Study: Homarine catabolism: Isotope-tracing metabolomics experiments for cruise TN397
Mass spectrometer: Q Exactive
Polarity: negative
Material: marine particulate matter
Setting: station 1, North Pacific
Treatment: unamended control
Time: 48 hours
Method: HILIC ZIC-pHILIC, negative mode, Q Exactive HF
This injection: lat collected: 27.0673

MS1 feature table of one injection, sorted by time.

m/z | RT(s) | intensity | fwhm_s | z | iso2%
290.007 | 474 | 1.2e5 | 51 | - | -
177.869 | 474 | 9.3e4 | 7 | - | -
332.860 | 474 | 8.7e4 | 14 | - | -
72.992 | 474 | 8.1e4 | 21 | - | -
148.062 | 475 | 9.5e4 | 14 | - | -
161.082 | 475 | 8.0e4 | 23 | - | -
115.075 | 476 | 2.5e5 | 13 | - | -
162.840 | 476 | 1.3e5 | 30 | - | -
117.091 | 476 | 8.1e4 | 36 | - | -
76.987 | 477 | 4.4e5 | 5 | - | -
177.078 | 477 | 1.8e5 | 13 | - | -
121.028 | 477 | 1.6e5 | 44 | - | -
162.078 | 477 | 1.2e5 | 6 | - | -
161.046 | 477 | 1.1e5 | 16 | - | -
190.073 | 477 | 1.1e5 | 8 | - | -
78.931 | 477 | 1.0e5 | 32 | - | -
119.060 | 477 | 8.9e4 | 23 | - | -
133.040 | 477 | 8.3e4 | 17 | - | -
137.046 | 477 | 6.7e4 | 9 | - | -
61.004 | 478 | 1.1e5 | 17 | - | -
124.056 | 478 | 4.7e4 | 7 | - | -
277.922 | 479 | 1.7e5 | 10 | - | -
187.062 | 479 | 1.0e5 | 12 | - | -
202.073 | 479 | 8.1e4 | 14 | - | -
155.001 | 480 | 3.3e5 | 10 | - | -
301.889 | 480 | 3.1e5 | 7 | - | -
303.887 | 480 | 2.6e5 | 21 | - | -
197.995 | 480 | 1.7e5 | 13 | - | -
195.997 | 480 | 1.5e5 | 12 | - | -
168.049 | 480 | 1.5e5 | 129 | - | -
78.955 | 480 | 9.0e4 | 17 | - | -
178.071 | 481 | 3.6e5 | 14 | - | -
80.955 | 481 | 9.5e4 | 15 | - | -
275.924 | 481 | 9.3e4 | 16 | - | -
256.879 | 481 | 9.2e4 | 13 | - | -
116.927 | 481 | 7.5e4 | 40 | - | -
116.071 | 482 | 2.5e5 | 15 | - | -
144.056 | 482 | 1.3e5 | 12 | - | -
80.929 | 482 | 1.1e5 | 37 | - | -
94.913 | 482 | 1.1e5 | 10 | - | -
